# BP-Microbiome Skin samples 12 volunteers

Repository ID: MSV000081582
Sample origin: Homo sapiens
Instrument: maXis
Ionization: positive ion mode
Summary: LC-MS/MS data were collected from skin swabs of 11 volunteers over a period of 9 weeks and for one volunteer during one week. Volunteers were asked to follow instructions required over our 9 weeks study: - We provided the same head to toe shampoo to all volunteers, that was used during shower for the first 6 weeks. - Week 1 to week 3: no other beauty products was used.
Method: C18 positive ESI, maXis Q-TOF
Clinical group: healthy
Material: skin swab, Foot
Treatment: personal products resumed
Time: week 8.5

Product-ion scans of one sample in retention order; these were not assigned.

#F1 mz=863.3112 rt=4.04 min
m/z | I
:-: | :-:
209.0839 | 41
300.1321 | 41
329.0917 | 41
346.0269 | 40
395.1146 | 41
604.5610 | 40
637.2138 | 39
840.6575 | 52
849.5923 | 61
863.3107 | 100

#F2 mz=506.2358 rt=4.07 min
m/z | I
:-: | :-:
127.0758 | 41
166.0937 | 40
172.1299 | 39
187.0811 | 44
205.0845 | 40
241.1304 | 36
295.7194 | 39
309.1520 | 100
310.1526 | 63
328.1367 | 37

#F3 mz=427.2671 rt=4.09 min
m/z | I
:-: | :-:
121.0664 | 12
143.1059 | 13
177.1132 | 11
209.1183 | 12
315.1946 | 13
329.2070 | 13
375.3067 | 13
408.2302 | 13
425.2727 | 14
427.2702 | 100

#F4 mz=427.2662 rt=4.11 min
m/z | I
:-: | :-:
109.0978 | 28
123.0805 | 41
139.0735 | 43
143.0971 | 30
196.0837 | 35
359.2227 | 31
391.2238 | 32
394.2653 | 29
395.2804 | 35
427.2629 | 100

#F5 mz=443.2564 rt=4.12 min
m/z | I
:-: | :-:
113.0956 | 60
141.0853 | 45
225.1123 | 45
293.0791 | 43
329.2503 | 79
409.1305 | 44
411.2886 | 43
429.2399 | 46
441.2386 | 82
443.2501 | 100

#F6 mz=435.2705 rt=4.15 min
m/z | I
:-: | :-:
90.9728 | 54
131.9990 | 56
139.1298 | 69
177.0523 | 50
192.0928 | 53
251.1194 | 100
343.1226 | 56
367.1979 | 52
398.2781 | 63
419.2856 | 65

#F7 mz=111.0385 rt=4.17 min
m/z | I
:-: | :-:
90.5258 | 45
90.7397 | 13
91.3942 | 9
98.5101 | 100
98.5930 | 49
98.6779 | 32
99.5340 | 44
102.5060 | 18

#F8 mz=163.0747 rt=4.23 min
m/z | I
:-: | :-:
103.0481 | 21
105.0314 | 60
105.0495 | 17
125.9933 | 21
145.0561 | 22
163.0731 | 100

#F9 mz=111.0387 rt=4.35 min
m/z | I
:-: | :-:
88.0201 | 49
90.0083 | 31
90.0347 | 27
96.0123 | 61
100.0313 | 54
109.0333 | 17
111.0415 | 100

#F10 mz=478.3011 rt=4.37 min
m/z | I
:-: | :-:
95.0834 | 60
124.9977 | 67
142.1236 | 73
157.0852 | 63
161.0113 | 69
278.1163 | 66
321.1016 | 74
418.2151 | 63
443.2628 | 100
459.1038 | 61

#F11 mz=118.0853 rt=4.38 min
m/z | I
:-: | :-:
107.5149 | 18
118.0854 | 100

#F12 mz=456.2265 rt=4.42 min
m/z | I
:-: | :-:
152.0754 | 48
153.0930 | 52
167.1045 | 46
182.9142 | 48
183.0971 | 49
189.0684 | 68
239.1235 | 45
267.1195 | 100
377.1459 | 49
456.2303 | 87

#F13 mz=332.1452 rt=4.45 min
m/z | I
:-: | :-:
132.9989 | 44
133.0975 | 51
137.0623 | 46
149.0619 | 100
150.0632 | 46
209.0607 | 55
221.8490 | 43
245.1476 | 61
266.1667 | 49
277.2089 | 43

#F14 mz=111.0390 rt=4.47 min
m/z | I
:-: | :-:
74.9761 | 24
79.0212 | 24
89.0078 | 4
98.5107 | 100
107.5151 | 27
108.5358 | 6

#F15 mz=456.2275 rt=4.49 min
m/z | I
:-: | :-:
167.1277 | 49
173.0727 | 48
211.0847 | 47
250.1123 | 45
259.0793 | 47
289.1682 | 42
324.1765 | 55
351.1786 | 49
419.1391 | 52
456.2271 | 100

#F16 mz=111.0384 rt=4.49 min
m/z | I
:-: | :-:
79.0176 | 49
82.0179 | 34
87.0046 | 71
88.0224 | 100
96.0066 | 65
97.0221 | 18
99.0100 | 50
100.0313 | 63

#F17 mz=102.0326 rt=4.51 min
m/z | I
:-: | :-:
79.0153 | 100
88.0215 | 95
97.0260 | 98
97.0848 | 15

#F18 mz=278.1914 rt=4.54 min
m/z | I
:-: | :-:
90.9747 | 48
120.0841 | 57
129.9673 | 35
201.0448 | 46
206.1021 | 32
206.8620 | 38
215.0591 | 31
233.1315 | 31
240.9668 | 36
278.1930 | 100

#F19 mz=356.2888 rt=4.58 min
m/z | I
:-: | :-:
83.0854 | 54
97.1357 | 44
99.0436 | 41
130.8776 | 35
212.2395 | 100
236.1033 | 49
261.2501 | 42
296.8107 | 46
313.2001 | 37
339.2644 | 59

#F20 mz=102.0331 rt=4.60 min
m/z | I
:-: | :-:
88.0221 | 100
89.0396 | 53
91.0258 | 55
97.0240 | 5

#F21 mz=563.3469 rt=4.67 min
m/z | I
:-: | :-:
143.0923 | 66
207.0993 | 64
227.1301 | 84
257.1151 | 58
340.1499 | 59
369.1661 | 57
424.7949 | 53
527.2827 | 57
561.3373 | 60
563.3548 | 100

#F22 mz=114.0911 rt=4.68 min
m/z | I
:-: | :-:
91.0012 | 23
114.0900 | 100

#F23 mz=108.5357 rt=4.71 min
m/z | I
:-: | :-:
87.0030 | 37
87.1161 | 19
98.5107 | 100
104.6323 | 25

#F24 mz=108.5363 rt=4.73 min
m/z | I
:-: | :-:
90.9501 | 49
98.5102 | 100

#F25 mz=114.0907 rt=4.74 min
m/z | I
:-: | :-:
94.0666 | 7
114.0904 | 100

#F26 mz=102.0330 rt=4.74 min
m/z | I
:-: | :-:
88.0221 | 67
90.5221 | 100
97.0241 | 85
99.5329 | 38

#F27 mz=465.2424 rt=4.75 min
m/z | I
:-: | :-:
145.0850 | 29
159.1176 | 28
173.1303 | 32
188.1130 | 25
271.1293 | 28
313.1087 | 25
367.1826 | 28
463.3012 | 30
463.3440 | 28
465.2428 | 100

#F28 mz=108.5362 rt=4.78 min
m/z | I
:-: | :-:
88.0221 | 12
89.9405 | 34
98.5119 | 100

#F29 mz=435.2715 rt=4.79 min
m/z | I
:-: | :-:
227.1278 | 100
245.1384 | 60
288.9216 | 65
289.0736 | 71
292.0353 | 61
330.9443 | 69
361.6799 | 74
386.1562 | 59
417.2082 | 61
433.2564 | 60

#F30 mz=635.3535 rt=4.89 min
m/z | I
:-: | :-:
195.0800 | 95
217.8814 | 72
297.0539 | 74
317.2282 | 81
325.1006 | 76
369.2348 | 70
416.2281 | 88
544.0021 | 76
609.7234 | 100
632.3682 | 97

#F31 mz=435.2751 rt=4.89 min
m/z | I
:-: | :-:
84.9568 | 42
121.0357 | 37
139.0506 | 100
159.1150 | 41
171.1011 | 39
177.1210 | 39
248.2325 | 42
255.0948 | 36
276.2036 | 44
329.1311 | 45

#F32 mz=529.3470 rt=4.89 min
m/z | I
:-: | :-:
135.0773 | 46
147.1153 | 45
247.1718 | 43
266.1991 | 52
269.1785 | 39
275.0913 | 41
275.2001 | 52
308.9749 | 47
313.0663 | 46
529.3411 | 100

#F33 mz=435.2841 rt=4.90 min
m/z | I
:-: | :-:
139.0495 | 53
140.0539 | 12
155.0587 | 8
189.1121 | 8
197.1317 | 8
217.1221 | 11
249.1385 | 8
399.2346 | 9
433.2465 | 10
435.2848 | 100

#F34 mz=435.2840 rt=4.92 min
m/z | I
:-: | :-:
107.0846 | 16
125.1157 | 19
127.1093 | 19
139.0520 | 50
300.9106 | 16
339.2374 | 16
391.2865 | 18
417.2703 | 24
433.2506 | 16
435.2800 | 100

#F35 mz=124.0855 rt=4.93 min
m/z | I
:-: | :-:
82.0251 | 47
88.0239 | 45
95.0874 | 42
99.8624 | 23
100.0308 | 100
105.9521 | 42
109.0368 | 99
113.0343 | 40

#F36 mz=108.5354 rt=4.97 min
m/z | I
:-: | :-:
93.0571 | 76
100.0095 | 86
100.0373 | 100
106.0340 | 72

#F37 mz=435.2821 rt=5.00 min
m/z | I
:-: | :-:
93.0418 | 9
111.0793 | 9
121.0371 | 11
139.0508 | 32
141.1254 | 8
276.0980 | 11
352.8683 | 9
417.2791 | 10
433.1451 | 11
435.2852 | 100

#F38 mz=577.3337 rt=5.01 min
m/z | I
:-: | :-:
161.1351 | 67
163.1400 | 72
204.1489 | 63
207.1422 | 78
223.1094 | 71
257.1534 | 65
395.9170 | 74
511.2422 | 69
558.3443 | 64
577.3300 | 100

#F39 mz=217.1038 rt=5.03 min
m/z | I
:-: | :-:
161.9640 | 4
177.0260 | 31
183.1026 | 30
195.0663 | 36
201.1097 | 26
217.1025 | 100

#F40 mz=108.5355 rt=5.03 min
m/z | I
:-: | :-:
87.0030 | 50
88.5077 | 52
98.0136 | 56
98.5131 | 100
106.5177 | 58

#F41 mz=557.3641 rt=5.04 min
m/z | I
:-: | :-:
125.0958 | 59
149.1260 | 64
189.0440 | 49
228.1650 | 50
229.1480 | 49
245.1338 | 69
280.1961 | 100
317.2027 | 53
538.3398 | 56
539.3018 | 50

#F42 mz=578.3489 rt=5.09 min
m/z | I
:-: | :-:
85.0631 | 54
131.9761 | 66
193.1246 | 55
231.1357 | 59
245.1324 | 100
355.2149 | 90
373.2209 | 79
384.1817 | 55
559.3497 | 59
562.3204 | 66

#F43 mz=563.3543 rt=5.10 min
m/z | I
:-: | :-:
265.1654 | 44
267.1698 | 41
373.2218 | 100
387.2309 | 41
505.2275 | 42
525.2667 | 45
527.3327 | 47
543.3100 | 47
561.3146 | 72
563.3590 | 56

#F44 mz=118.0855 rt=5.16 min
m/z | I
:-: | :-:
97.0281 | 24
118.0855 | 100

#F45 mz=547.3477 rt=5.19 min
m/z | I
:-: | :-:
167.1406 | 56
183.1322 | 63
202.1259 | 51
234.1372 | 50
267.1147 | 65
359.2324 | 100
497.2832 | 55
515.1830 | 53
545.3431 | 67
547.3500 | 71

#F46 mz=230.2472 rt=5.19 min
m/z | I
:-: | :-:
83.8792 | 47
159.0825 | 41
173.0780 | 42
193.1275 | 58
197.1067 | 33
212.1420 | 33
212.2346 | 34
213.2524 | 47
215.1582 | 40
230.2451 | 100

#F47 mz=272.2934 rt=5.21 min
m/z | I
:-: | :-:
136.1191 | 35
151.0233 | 11
195.1385 | 29
213.0523 | 26
214.2436 | 23
225.1841 | 32
254.2101 | 22
269.2049 | 43
272.2944 | 100

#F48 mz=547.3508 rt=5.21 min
m/z | I
:-: | :-:
243.1040 | 47
277.1331 | 40
279.1298 | 39
288.8846 | 43
338.2098 | 40
345.2251 | 39
355.2252 | 42
545.2948 | 46
545.3399 | 100
547.3585 | 74

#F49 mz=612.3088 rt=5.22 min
m/z | I
:-: | :-:
175.1688 | 98
181.1201 | 64
184.1263 | 68
254.0928 | 74
351.2162 | 66
382.2248 | 97
396.7207 | 68
449.2841 | 100
451.2499 | 64
539.5513 | 86

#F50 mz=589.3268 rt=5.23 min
m/z | I
:-: | :-:
81.0702 | 59
123.0763 | 53
189.1120 | 66
211.1300 | 56
227.1234 | 100
229.1512 | 53
294.1798 | 51
363.2244 | 62
415.2276 | 73
474.1822 | 52

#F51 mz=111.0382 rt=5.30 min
m/z | I
:-: | :-:
74.9727 | 48
87.0017 | 100
102.0336 | 63
106.0320 | 48
111.0375 | 42

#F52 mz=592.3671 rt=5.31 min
m/z | I
:-: | :-:
189.1088 | 48
227.1272 | 100
245.1384 | 48
295.2307 | 48
387.2337 | 60
415.2290 | 83
463.3270 | 45
539.3193 | 55
557.3311 | 67
558.3329 | 50

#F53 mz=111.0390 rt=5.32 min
m/z | I
:-: | :-:
79.0229 | 19
87.0026 | 40
88.0248 | 64
97.0287 | 100
99.0134 | 39
100.0353 | 59

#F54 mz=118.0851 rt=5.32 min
m/z | I
:-: | :-:
102.2264 | 13
118.0854 | 100

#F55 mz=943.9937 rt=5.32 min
m/z | I
:-: | :-:
184.0750 | 41
211.1355 | 42
261.1185 | 44
301.0868 | 42
357.1985 | 43
381.7350 | 42
382.2712 | 43
383.1968 | 40
740.8047 | 43
943.9902 | 100

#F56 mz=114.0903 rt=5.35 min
m/z | I
:-: | :-:
102.5100 | 36
114.0907 | 100

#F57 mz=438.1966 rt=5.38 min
m/z | I
:-: | :-:
121.0926 | 25
123.0805 | 29
135.0426 | 31
143.0876 | 27
183.1052 | 39
184.0749 | 26
265.7161 | 27
279.1619 | 29
305.1256 | 36
438.1982 | 100

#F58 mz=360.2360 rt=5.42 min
m/z | I
:-: | :-:
120.9855 | 39
163.0733 | 77
164.0758 | 46
173.1042 | 36
177.0868 | 37
197.1263 | 41
226.9565 | 52
325.2406 | 40
343.2119 | 100
350.2407 | 36

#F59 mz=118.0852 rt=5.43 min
m/z | I
:-: | :-:
100.0771 | 14
118.0864 | 100

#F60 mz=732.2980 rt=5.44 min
m/z | I
:-: | :-:
145.0299 | 40
177.0532 | 100
247.1376 | 42
276.2104 | 43
335.1965 | 44
409.2230 | 45
421.1930 | 41
518.8263 | 51
632.3386 | 38
687.4496 | 41

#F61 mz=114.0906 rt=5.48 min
m/z | I
:-: | :-:
77.1345 | 26
114.0914 | 100

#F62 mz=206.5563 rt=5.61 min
m/z | I
:-: | :-:
84.9606 | 26
105.0332 | 100
113.0599 | 38
160.9878 | 55
162.9904 | 32
179.0006 | 53
179.0368 | 43
195.0478 | 44
197.0081 | 49
200.8845 | 13

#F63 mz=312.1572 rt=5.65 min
m/z | I
:-: | :-:
121.0992 | 51
149.0580 | 81
169.0616 | 48
169.0892 | 49
221.1509 | 52
227.0686 | 54
283.1153 | 66
293.1302 | 56
293.2173 | 46
312.1618 | 100

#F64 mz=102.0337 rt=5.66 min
m/z | I
:-: | :-:
79.0176 | 43
88.0221 | 46
97.0314 | 100

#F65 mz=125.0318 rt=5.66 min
m/z | I
:-: | :-:
97.0966 | 76
107.0744 | 28
125.0341 | 100

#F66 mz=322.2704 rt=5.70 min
m/z | I
:-: | :-:
79.0512 | 71
95.0894 | 100
123.0761 | 75
135.0011 | 74
173.9107 | 90
175.1345 | 71
176.0855 | 83
191.0967 | 90
261.1088 | 83
307.2129 | 78

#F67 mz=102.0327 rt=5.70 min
m/z | I
:-: | :-:
79.0158 | 60
81.1148 | 87
88.0090 | 63
88.0221 | 79
91.0316 | 22
94.8724 | 100

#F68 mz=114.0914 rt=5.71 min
m/z | I
:-: | :-:
83.9848 | 19
114.0912 | 100

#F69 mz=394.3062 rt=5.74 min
m/z | I
:-: | :-:
79.9605 | 62
110.0702 | 100
121.0358 | 47
168.0362 | 58
289.0432 | 64
308.1684 | 52
337.1976 | 58
357.1985 | 54
363.4324 | 47
394.3029 | 62

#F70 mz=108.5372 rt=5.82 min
m/z | I
:-: | :-:
81.9351 | 7
89.5168 | 22
90.9463 | 28
98.5114 | 100

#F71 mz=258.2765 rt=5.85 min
m/z | I
:-: | :-:
155.9065 | 21
183.1805 | 100
184.9147 | 48
221.1893 | 62
238.2402 | 92
239.2354 | 89
240.2635 | 68
248.1166 | 67

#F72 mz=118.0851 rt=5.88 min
m/z | I
:-: | :-:
100.0214 | 8
104.1387 | 16
112.9878 | 17
118.0863 | 100

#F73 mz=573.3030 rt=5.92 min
m/z | I
:-: | :-:
211.1297 | 32
299.1890 | 28
313.2720 | 100
369.2425 | 35
421.2662 | 36
468.2823 | 31
538.4016 | 33
554.3818 | 27
555.2872 | 27
573.3107 | 26

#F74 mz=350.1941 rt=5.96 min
m/z | I
:-: | :-:
119.0841 | 55
253.2154 | 100
254.2123 | 80
271.1588 | 49
273.1396 | 45
281.1385 | 45
314.2389 | 45
327.1615 | 46
332.2367 | 46
335.2838 | 45

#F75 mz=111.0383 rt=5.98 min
m/z | I
:-: | :-:
88.0231 | 100
98.1198 | 22
99.0080 | 25

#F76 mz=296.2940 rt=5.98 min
m/z | I
:-: | :-:
111.1149 | 14
149.1283 | 9
211.0863 | 9
219.1156 | 11
227.0581 | 12
263.0816 | 15
266.7119 | 10
273.1494 | 21
280.2657 | 11
296.2909 | 100

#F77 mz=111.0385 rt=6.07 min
m/z | I
:-: | :-:
74.9727 | 59
79.0186 | 100
80.9019 | 49
99.0142 | 73

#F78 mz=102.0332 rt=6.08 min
m/z | I
:-: | :-:
79.0174 | 42
79.0353 | 62
84.9624 | 51
87.8953 | 58
88.0221 | 80
97.0275 | 100

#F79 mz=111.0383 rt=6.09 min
m/z | I
:-: | :-:
79.0187 | 68
88.0223 | 49
91.0354 | 39
97.0285 | 100
99.0109 | 85
100.0353 | 47
104.0353 | 61

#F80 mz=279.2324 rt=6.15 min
m/z | I
:-: | :-:
97.0692 | 67
109.1041 | 81
123.1137 | 55
125.1358 | 100
149.0217 | 63
205.1045 | 50
209.1529 | 53
220.0232 | 54
233.1280 | 70
261.0447 | 70

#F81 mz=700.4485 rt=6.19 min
m/z | I
:-: | :-:
97.1045 | 50
190.1772 | 49
211.1385 | 64
220.9471 | 48
243.1442 | 52
331.2229 | 48
371.1629 | 64
683.5045 | 48
697.5516 | 51
700.4443 | 100

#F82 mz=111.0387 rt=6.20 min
m/z | I
:-: | :-:
79.0159 | 61
87.0012 | 69
88.0240 | 100
97.0281 | 80
99.0100 | 55
100.0340 | 98
106.0320 | 56
106.1016 | 20
108.0208 | 88
111.0354 | 70

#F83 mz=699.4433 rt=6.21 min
m/z | I
:-: | :-:
157.0880 | 19
159.1127 | 18
205.0874 | 17
371.1514 | 17
462.2835 | 24
480.2618 | 17
488.7465 | 17
656.3276 | 17
697.4192 | 21
699.4363 | 100

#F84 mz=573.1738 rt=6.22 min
m/z | I
:-: | :-:
127.1475 | 14
150.0646 | 15
231.1022 | 13
233.0748 | 21
297.2563 | 14
406.3688 | 14
443.2244 | 13
475.1218 | 13
479.1458 | 15
573.1719 | 100

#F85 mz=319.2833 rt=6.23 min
m/z | I
:-: | :-:
89.0566 | 100
133.0850 | 39
181.0853 | 40
251.9456 | 39
252.9437 | 41
268.9472 | 43
297.1124 | 46
301.1697 | 39
317.2169 | 39
319.2796 | 52

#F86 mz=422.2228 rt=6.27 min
m/z | I
:-: | :-:
130.9641 | 16
135.1167 | 18
163.0766 | 23
171.1377 | 22
201.1661 | 20
322.3132 | 30
341.2655 | 100
342.2665 | 38
365.1424 | 18
406.2646 | 19

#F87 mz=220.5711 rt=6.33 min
m/z | I
:-: | :-:
82.9460 | 49
90.9748 | 43
105.0331 | 100
164.0809 | 35
179.9822 | 34
197.0120 | 29
209.0236 | 56
209.0610 | 55
214.9980 | 39
215.0177 | 28

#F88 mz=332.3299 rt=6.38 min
m/z | I
:-: | :-:
91.0551 | 37
92.0599 | 18
125.0958 | 18
136.1098 | 21
149.0594 | 45
167.1175 | 21
238.2558 | 22
240.2700 | 37
317.2665 | 21
332.3273 | 100

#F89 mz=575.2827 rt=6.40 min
m/z | I
:-: | :-:
121.0380 | 8
145.0970 | 14
245.1351 | 8
260.1493 | 9
365.1287 | 9
383.2748 | 8
455.3279 | 13
548.1884 | 8
573.5063 | 8
575.2840 | 100

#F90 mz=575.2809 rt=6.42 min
m/z | I
:-: | :-:
199.1158 | 16
262.1797 | 18
285.1561 | 18
331.1831 | 20
364.2175 | 16
366.1397 | 19
508.1501 | 18
573.3331 | 16
573.3811 | 15
575.2819 | 100

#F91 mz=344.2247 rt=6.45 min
m/z | I
:-: | :-:
95.0875 | 37
163.0769 | 100
186.0438 | 32
213.8538 | 41
225.1959 | 33
271.0901 | 30
302.0104 | 30
309.2408 | 29
315.2265 | 41
327.1931 | 33

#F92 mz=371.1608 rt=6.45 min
m/z | I
:-: | :-:
97.1005 | 33
125.1336 | 34
138.0627 | 32
221.2220 | 32
227.9489 | 35
284.1600 | 37
310.1854 | 29
355.2138 | 40
357.0784 | 32
371.1620 | 100

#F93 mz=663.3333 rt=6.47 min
m/z | I
:-: | :-:
209.1354 | 9
247.1062 | 10
351.0929 | 13
397.9447 | 9
457.3382 | 9
475.3293 | 11
543.3799 | 20
544.3812 | 9
661.3737 | 13
663.3347 | 100

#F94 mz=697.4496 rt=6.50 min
m/z | I
:-: | :-:
133.0877 | 48
207.1394 | 62
236.1217 | 46
249.1731 | 55
251.1667 | 71
351.2420 | 59
436.3658 | 49
600.4669 | 100
601.4673 | 91
602.4754 | 46

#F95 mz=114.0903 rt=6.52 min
m/z | I
:-: | :-:
89.5752 | 7
114.0926 | 100

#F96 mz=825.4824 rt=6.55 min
m/z | I
:-: | :-:
125.0981 | 62
207.0910 | 61
227.1266 | 73
245.1353 | 100
483.3664 | 91
484.3712 | 56
501.3649 | 75
679.2914 | 56
689.3334 | 69
823.0219 | 72

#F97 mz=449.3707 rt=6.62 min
m/z | I
:-: | :-:
126.0508 | 46
151.0966 | 28
205.1928 | 24
239.9466 | 25
257.1249 | 24
346.3015 | 37
355.3227 | 26
375.1454 | 35
391.3670 | 55
449.3658 | 100

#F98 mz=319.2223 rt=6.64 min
m/z | I
:-: | :-:
93.0687 | 27
183.1753 | 27
214.1883 | 34
237.1310 | 23
247.2409 | 28
265.2596 | 18
317.2098 | 17
319.2206 | 100

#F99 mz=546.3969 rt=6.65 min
m/z | I
:-: | :-:
87.0438 | 39
93.1128 | 38
122.0726 | 41
133.0908 | 36
227.1333 | 60
265.1657 | 40
321.2234 | 41
415.1846 | 50
529.3615 | 63
546.3937 | 100

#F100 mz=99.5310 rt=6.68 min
m/z | I
:-: | :-:
88.0221 | 64
96.0066 | 100
97.0300 | 86

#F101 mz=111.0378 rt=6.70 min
m/z | I
:-: | :-:
87.0048 | 100
88.0184 | 60
98.8657 | 38
111.0396 | 100

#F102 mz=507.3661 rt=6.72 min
m/z | I
:-: | :-:
87.0438 | 69
133.0885 | 65
149.0921 | 75
185.0527 | 71
221.1303 | 69
228.1260 | 67
252.1665 | 87
471.3550 | 67
475.7763 | 69
505.3264 | 100

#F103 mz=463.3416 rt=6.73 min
m/z | I
:-: | :-:
89.0622 | 100
125.1359 | 47
146.0949 | 47
166.0860 | 50
210.1230 | 78
276.1511 | 51
323.0896 | 53
333.1896 | 47
362.2243 | 61
461.2895 | 50

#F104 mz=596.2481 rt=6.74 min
m/z | I
:-: | :-:
105.0375 | 48
149.0577 | 81
151.1147 | 28
163.0732 | 100
163.1087 | 26
164.0759 | 28
193.0822 | 28
383.1896 | 26
413.2749 | 29
592.9934 | 26

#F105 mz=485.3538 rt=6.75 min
m/z | I
:-: | :-:
113.1253 | 85
115.0704 | 85
136.1191 | 80
151.1088 | 78
219.1336 | 100
298.1860 | 90
384.2242 | 96
384.7397 | 87
397.3149 | 80
413.1739 | 81

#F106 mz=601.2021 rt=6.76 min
m/z | I
:-: | :-:
194.0903 | 25
295.6992 | 26
321.2415 | 23
338.2100 | 22
381.0941 | 35
382.0896 | 37
468.3003 | 26
479.1495 | 35
527.2150 | 25
601.2015 | 100

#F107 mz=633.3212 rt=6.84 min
m/z | I
:-: | :-:
121.1015 | 27
217.1985 | 31
266.9818 | 28
340.2529 | 27
497.8246 | 29
514.4031 | 29
552.7969 | 36
611.3305 | 38
631.4196 | 37
633.3247 | 100

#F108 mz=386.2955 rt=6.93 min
m/z | I
:-: | :-:
100.1151 | 11
107.0705 | 16
108.0720 | 13
127.1522 | 9
285.1599 | 11
311.2547 | 10
324.3284 | 10
353.1940 | 11
384.2295 | 14
386.2945 | 100

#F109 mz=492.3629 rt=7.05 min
m/z | I
:-: | :-:
109.1021 | 48
155.0987 | 48
298.1864 | 50
301.2149 | 50
413.3259 | 89
414.3299 | 100
462.3398 | 60
483.8544 | 72
484.3417 | 60
486.6531 | 65

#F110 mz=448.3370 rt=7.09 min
m/z | I
:-: | :-:
99.1190 | 62
133.0860 | 50
153.0948 | 58
183.2159 | 54
254.1374 | 100
289.1586 | 50
340.7117 | 84
431.3644 | 51
431.8311 | 57
440.3227 | 66

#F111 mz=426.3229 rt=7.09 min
m/z | I
:-: | :-:
87.0439 | 45
89.0572 | 69
89.0773 | 41
133.0857 | 59
241.1276 | 46
318.2058 | 46
318.6877 | 50
326.7108 | 41
329.1832 | 100
420.2883 | 64

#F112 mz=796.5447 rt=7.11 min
m/z | I
:-: | :-:
158.9650 | 9
233.1561 | 8
253.1780 | 8
371.1825 | 8
397.2242 | 11
516.2583 | 12
635.3222 | 8
792.5872 | 18
793.5891 | 13
796.5454 | 100

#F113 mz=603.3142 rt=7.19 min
m/z | I
:-: | :-:
133.0907 | 7
149.0923 | 7
221.9206 | 8
308.2945 | 9
317.2491 | 7
385.2861 | 7
415.2661 | 8
523.4318 | 13
558.3547 | 7
603.3152 | 100

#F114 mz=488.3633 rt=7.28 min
m/z | I
:-: | :-:
121.0622 | 20
172.0154 | 23
177.1029 | 26
242.1629 | 28
292.1172 | 24
294.2754 | 20
367.3165 | 24
423.2360 | 25
485.3755 | 22
488.3620 | 100

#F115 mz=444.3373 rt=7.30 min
m/z | I
:-: | :-:
98.0983 | 20
269.1496 | 21
299.0691 | 21
308.8811 | 19
326.9713 | 19
327.3237 | 18
347.3117 | 20
428.2608 | 22
442.0157 | 26
444.3362 | 100

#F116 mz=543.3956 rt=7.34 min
m/z | I
:-: | :-:
133.0882 | 52
187.0974 | 82
311.2086 | 55
417.7323 | 64
437.7749 | 58
439.7570 | 63
509.3115 | 64
527.3727 | 56
535.8770 | 100
540.4124 | 67

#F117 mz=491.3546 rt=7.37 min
m/z | I
:-: | :-:
102.0698 | 100
135.0336 | 84
155.1011 | 87
209.1502 | 73
217.1019 | 93
220.9354 | 75
297.2257 | 71
384.2443 | 76
384.7281 | 93
482.8405 | 71

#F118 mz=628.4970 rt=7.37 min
m/z | I
:-: | :-:
160.1199 | 55
171.1014 | 50
191.1244 | 48
199.0795 | 44
275.2336 | 39
305.2894 | 47
409.0827 | 42
523.3513 | 39
580.7852 | 44
628.4883 | 100
